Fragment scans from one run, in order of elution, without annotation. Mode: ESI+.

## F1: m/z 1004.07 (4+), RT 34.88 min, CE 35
481.94; 70 / 498.26; 214 / 596.36; 202 / 737.36; 140 / 829.39; 171 / 926.21; 172 / 945.64; 1000 / 958.07; 225 / 987.47; 233 / 1049.94; 944 / 1104.63; 862 / 1106.09; 459 / 1139.70; 140 / 1177.52; 382 / 1515.93; 615 / 1646.59; 280

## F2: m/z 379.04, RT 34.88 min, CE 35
310.01; 299 / 310.98; 1000

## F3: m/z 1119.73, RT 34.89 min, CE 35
482.66; 1000 / 632.16; 304 / 730.46; 119 / 850.05; 143 / 921.36; 557 / 939.20; 175 / 957.33; 886 / 1034.69; 294 / 1102.30; 389

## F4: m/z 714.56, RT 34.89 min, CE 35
331.97; 298 / 360.11; 86 / 361.01; 693 / 371.14; 201 / 379.77; 65 / 396.45; 125 / 455.32; 323 / 457.41; 78 / 464.95; 227 / 466.21; 421 / 489.21; 83 / 553.38; 286 / 554.57; 362 / 560.59; 86 / 598.68; 70 / 610.43; 485 / 664.82; 70 / 670.12; 855 / 673.50; 178 / 696.21; 1000 / 696.94; 297

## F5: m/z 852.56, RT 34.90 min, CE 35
310.05; 328 / 315.28; 306 / 346.16; 145 / 403.23; 233 / 404.41; 264 / 457.58; 289 / 522.11; 252 / 546.23; 163 / 549.16; 727 / 593.20; 366 / 594.30; 473 / 637.45; 559 / 654.35; 360 / 677.46; 436 / 690.81; 288 / 710.39; 108 / 712.57; 69 / 715.46; 61 / 721.61; 214 / 755.19; 473 / 762.47; 500 / 768.38; 396 / 778.32; 149 / 797.72; 1000 / 801.04; 459 / 811.54; 359 / 833.20; 673

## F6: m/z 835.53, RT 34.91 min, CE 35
251.52; 90 / 265.15; 127 / 308.25; 91 / 396.20; 78 / 473.52; 77 / 474.60; 75 / 476.17; 75 / 548.45; 307 / 554.58; 112 / 643.44; 77 / 680.26; 96 / 682.97; 70 / 687.41; 220 / 694.57; 70 / 696.03; 667 / 696.79; 180 / 705.41; 132 / 738.90; 129 / 744.98; 168 / 753.01; 897 / 753.98; 104 / 760.91; 511 / 765.29; 76 / 784.90; 149 / 785.57; 157 / 786.40; 76 / 794.22; 397 / 795.04; 368 / 797.37; 79 / 798.64; 266 / 803.02; 1000 / 804.06; 160 / 817.11; 191 / 817.93; 154 / 826.54; 200 / 827.78; 68

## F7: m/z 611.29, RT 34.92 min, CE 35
195.14; 117 / 196.16; 89 / 197.25; 52 / 224.29; 32 / 236.18; 64 / 237.17; 62 / 338.34; 33 / 365.26; 51 / 366.24; 75 / 367.17; 131 / 368.27; 57 / 369.32; 84 / 370.31; 77 / 397.23; 389 / 398.24; 622 / 399.24; 882 / 436.14; 68 / 437.06; 103 / 438.23; 137 / 448.29; 214 / 449.22; 732 / 450.26; 1000 / 578.14; 62 / 579.20; 408 / 593.21; 54 / 594.24; 52

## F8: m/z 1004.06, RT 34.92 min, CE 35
724.68; 1000 / 841.82; 184 / 991.74; 314

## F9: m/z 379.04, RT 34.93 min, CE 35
310.05; 397 / 310.96; 1000

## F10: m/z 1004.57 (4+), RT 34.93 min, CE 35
314.87; 442 / 357.00; 583 / 383.22; 410 / 618.45; 246 / 680.61; 1000 / 715.36; 298 / 767.23; 580 / 842.18; 708 / 848.69; 863 / 857.49; 946 / 866.72; 738 / 888.41; 215 / 945.73; 211 / 958.53; 777 / 1063.80; 143 / 1136.63; 974 / 1141.78; 933 / 1165.17; 819 / 1206.24; 160 / 1274.76; 289 / 1742.60; 278

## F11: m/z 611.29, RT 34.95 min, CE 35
195.15; 81 / 196.23; 91 / 197.10; 36 / 236.32; 45 / 237.31; 50 / 338.29; 36 / 365.29; 57 / 366.17; 147 / 367.24; 112 / 368.21; 67 / 369.20; 89 / 370.23; 104 / 397.23; 401 / 398.24; 752 / 399.19; 789 / 435.32; 38 / 436.16; 73 / 437.10; 113 / 438.18; 146 / 448.16; 240 / 449.17; 772 / 450.23; 1000 / 578.36; 56 / 579.33; 390 / 593.19; 36

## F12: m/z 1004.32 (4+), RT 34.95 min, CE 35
562.03; 343 / 622.21; 223 / 680.79; 283 / 719.39; 120 / 722.20; 214 / 842.24; 70 / 940.70; 822 / 984.25; 174 / 986.23; 180 / 987.40; 909 / 1050.25; 990 / 1136.50; 1000 / 1161.31; 462 / 1232.26; 224 / 1241.56; 171

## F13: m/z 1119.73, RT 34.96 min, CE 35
499.41; 732 / 715.03; 1000 / 869.29; 133 / 972.55; 300 / 990.11; 949 / 1102.27; 521

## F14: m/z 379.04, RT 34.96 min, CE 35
310.06; 364 / 310.99; 1000

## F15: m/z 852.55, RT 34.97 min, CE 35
364.38; 373 / 475.37; 86 / 574.10; 98 / 593.44; 98 / 601.65; 34 / 608.52; 437 / 676.33; 60 / 683.45; 121 / 764.20; 212 / 778.78; 540 / 806.63; 303 / 808.73; 71 / 810.87; 374 / 815.39; 367 / 826.18; 282 / 830.81; 361 / 834.23; 1000

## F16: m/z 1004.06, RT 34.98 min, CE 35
560.87; 193 / 845.42; 637 / 996.83; 1000

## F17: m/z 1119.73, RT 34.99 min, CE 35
517.31; 442 / 682.78; 604 / 706.41; 529 / 795.30; 568 / 810.55; 925 / 943.43; 842 / 946.78; 1000 / 956.54; 567 / 969.36; 529

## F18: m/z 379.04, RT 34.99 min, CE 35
310.04; 337 / 311.01; 1000

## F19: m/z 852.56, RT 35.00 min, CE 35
370.78; 253 / 456.27; 134 / 476.23; 171 / 529.47; 646 / 578.40; 698 / 590.93; 305 / 707.55; 1000 / 760.66; 311 / 781.31; 438 / 793.54; 141 / 812.94; 654 / 814.95; 127 / 834.26; 127

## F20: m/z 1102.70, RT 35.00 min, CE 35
339.21; 156 / 340.21; 51 / 422.15; 31 / 485.35; 285 / 486.31; 334 / 487.34; 43 / 504.26; 81 / 536.23; 72 / 554.16; 52 / 599.22; 66 / 607.32; 91 / 608.33; 150 / 632.62; 103 / 633.56; 38 / 647.38; 326 / 648.31; 596 / 665.34; 865 / 666.37; 1000 / 746.37; 73 / 779.22; 37 / 834.31; 54 / 859.84; 38 / 874.54; 31 / 875.79; 40 / 892.40; 79 / 893.26; 206 / 923.57; 36 / 940.08; 60 / 955.40; 55 / 971.40; 176 / 989.53; 67 / 1044.31; 521 / 1074.63; 77 / 1084.48; 673

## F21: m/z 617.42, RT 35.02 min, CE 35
221.28; 107 / 223.26; 31 / 225.24; 33 / 299.32; 31 / 364.46; 32 / 511.29; 35 / 525.37; 1000 / 581.43; 73 / 599.35; 227

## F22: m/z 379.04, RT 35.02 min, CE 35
310.05; 392 / 310.96; 1000

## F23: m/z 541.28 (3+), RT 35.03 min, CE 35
491.21; 140 / 497.92; 53 / 509.68; 124 / 525.54; 51 / 680.00; 69 / 736.50; 1000

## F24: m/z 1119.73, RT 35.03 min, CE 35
596.40; 333 / 724.08; 530 / 823.48; 138 / 865.91; 249 / 957.53; 1000 / 1073.83; 457 / 1091.76; 296 / 1101.38; 211

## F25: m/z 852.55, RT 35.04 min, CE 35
294.06; 54 / 355.32; 271 / 456.21; 141 / 586.07; 211 / 659.31; 448 / 699.41; 243 / 707.21; 362 / 709.14; 395 / 801.32; 1000 / 824.20; 711 / 834.13; 195 / 835.38; 232

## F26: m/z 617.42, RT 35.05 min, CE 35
197.16; 34 / 207.20; 31 / 221.06; 109 / 225.15; 42 / 233.09; 30 / 377.31; 31 / 391.25; 36 / 511.36; 47 / 525.35; 1000 / 581.43; 65 / 599.39; 281

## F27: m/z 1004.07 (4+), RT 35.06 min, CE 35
614.82; 520 / 647.75; 436 / 680.33; 240 / 824.27; 293 / 842.40; 507 / 907.33; 1000 / 933.45; 196 / 936.28; 372 / 946.40; 178 / 976.16; 449 / 1081.77; 391

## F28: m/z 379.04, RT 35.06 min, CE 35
309.93; 306 / 310.92; 1000

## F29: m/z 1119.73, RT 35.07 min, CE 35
640.83; 327 / 725.51; 180 / 827.25; 544 / 877.70; 1000 / 890.14; 398 / 957.62; 418 / 1057.34; 396 / 1101.08; 389

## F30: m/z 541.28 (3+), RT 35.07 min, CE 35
491.39; 103 / 497.59; 38 / 509.66; 100 / 525.70; 42 / 680.01; 54 / 736.54; 1000

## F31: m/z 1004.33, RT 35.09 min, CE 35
438.55; 468 / 516.13; 394 / 829.51; 1000 / 841.81; 252 / 858.73; 811 / 875.22; 843

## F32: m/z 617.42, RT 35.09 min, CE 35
209.23; 34 / 221.18; 103 / 225.28; 38 / 233.20; 32 / 299.34; 57 / 364.34; 38 / 511.30; 48 / 525.34; 1000 / 563.47; 41 / 581.46; 68 / 599.41; 239

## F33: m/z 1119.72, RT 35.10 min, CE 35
438.35; 52 / 614.76; 232 / 774.40; 305 / 810.47; 347 / 811.81; 283 / 876.91; 511 / 938.36; 168 / 1087.42; 161 / 1099.13; 1000

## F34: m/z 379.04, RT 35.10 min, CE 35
309.91; 299 / 310.92; 1000

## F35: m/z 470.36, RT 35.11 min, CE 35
210.90; 167 / 244.90; 109 / 258.15; 523 / 258.86; 233 / 301.32; 553 / 302.21; 378 / 303.42; 403 / 304.97; 396 / 307.96; 232 / 313.42; 750 / 330.71; 558 / 336.28; 115 / 340.02; 169 / 341.66; 247 / 342.33; 332 / 359.11; 183 / 362.12; 279 / 363.29; 148 / 366.47; 197 / 368.77; 230 / 370.00; 197 / 376.44; 284 / 389.01; 1000 / 399.50; 111 / 410.18; 155 / 411.42; 321 / 417.37; 205 / 424.17; 284 / 425.25; 203 / 426.63; 202 / 429.33; 627 / 437.75; 279 / 452.21; 916 / 453.05; 131 / 456.23; 140 / 457.24; 153

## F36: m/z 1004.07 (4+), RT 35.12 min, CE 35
373.20; 85 / 680.19; 195 / 824.05; 699 / 841.44; 424 / 876.50; 171 / 894.49; 615 / 906.53; 1000 / 958.22; 195 / 986.58; 196 / 1065.34; 833 / 1113.52; 459 / 1147.87; 186 / 1170.38; 380 / 1228.18; 110

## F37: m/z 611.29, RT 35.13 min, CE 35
174.24; 32 / 195.27; 140 / 196.18; 61 / 197.27; 42 / 224.34; 43 / 236.14; 57 / 237.24; 56 / 365.26; 92 / 366.25; 108 / 367.24; 125 / 368.30; 56 / 369.17; 63 / 370.15; 79 / 397.22; 410 / 398.23; 668 / 399.23; 819 / 436.27; 44 / 437.15; 82 / 438.23; 95 / 448.23; 257 / 449.22; 929 / 450.21; 1000 / 578.28; 76 / 579.36; 432 / 593.27; 69 / 594.21; 37

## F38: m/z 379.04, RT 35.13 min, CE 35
310.01; 309 / 310.99; 1000

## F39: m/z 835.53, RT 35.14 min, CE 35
353.27; 54 / 442.33; 59 / 472.31; 46 / 474.36; 32 / 554.07; 41 / 562.21; 79 / 572.47; 59 / 637.98; 95 / 654.47; 31 / 668.39; 68 / 674.26; 34 / 682.72; 215 / 684.00; 82 / 686.70; 33 / 687.56; 160 / 696.55; 661 / 704.67; 64 / 714.91; 109 / 715.52; 99 / 718.01; 86 / 732.48; 79 / 738.96; 135 / 744.98; 61 / 751.97; 184 / 752.94; 416 / 773.83; 86 / 781.03; 122 / 789.09; 45 / 791.35; 49 / 794.25; 408 / 795.07; 149 / 802.91; 1000 / 803.76; 184 / 817.46; 389 / 826.53; 103

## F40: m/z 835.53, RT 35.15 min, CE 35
290.49; 48 / 309.44; 47 / 454.89; 44 / 472.26; 129 / 512.40; 97 / 547.96; 73 / 548.83; 86 / 554.20; 37 / 571.58; 41 / 594.87; 79 / 646.32; 58 / 682.40; 235 / 687.39; 42 / 696.12; 770 / 696.90; 137 / 698.25; 146 / 700.76; 66 / 714.98; 76 / 730.44; 51 / 739.98; 92 / 752.15; 84 / 752.93; 282 / 753.54; 144 / 761.54; 52 / 772.36; 41 / 775.42; 36 / 776.82; 36 / 780.21; 43 / 782.74; 132 / 794.71; 661 / 799.30; 44 / 802.77; 1000 / 803.63; 583 / 808.54; 82 / 817.85; 253 / 825.85; 65

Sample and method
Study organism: Spinacia oleracea
MS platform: LTQ-FT (Thermo Fisher Scientific)
This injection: organism: Spinacia oleracea; cultivar: Nihon; tissue: leaf
Study: Comparison of leaf metabolites among spinach varieties
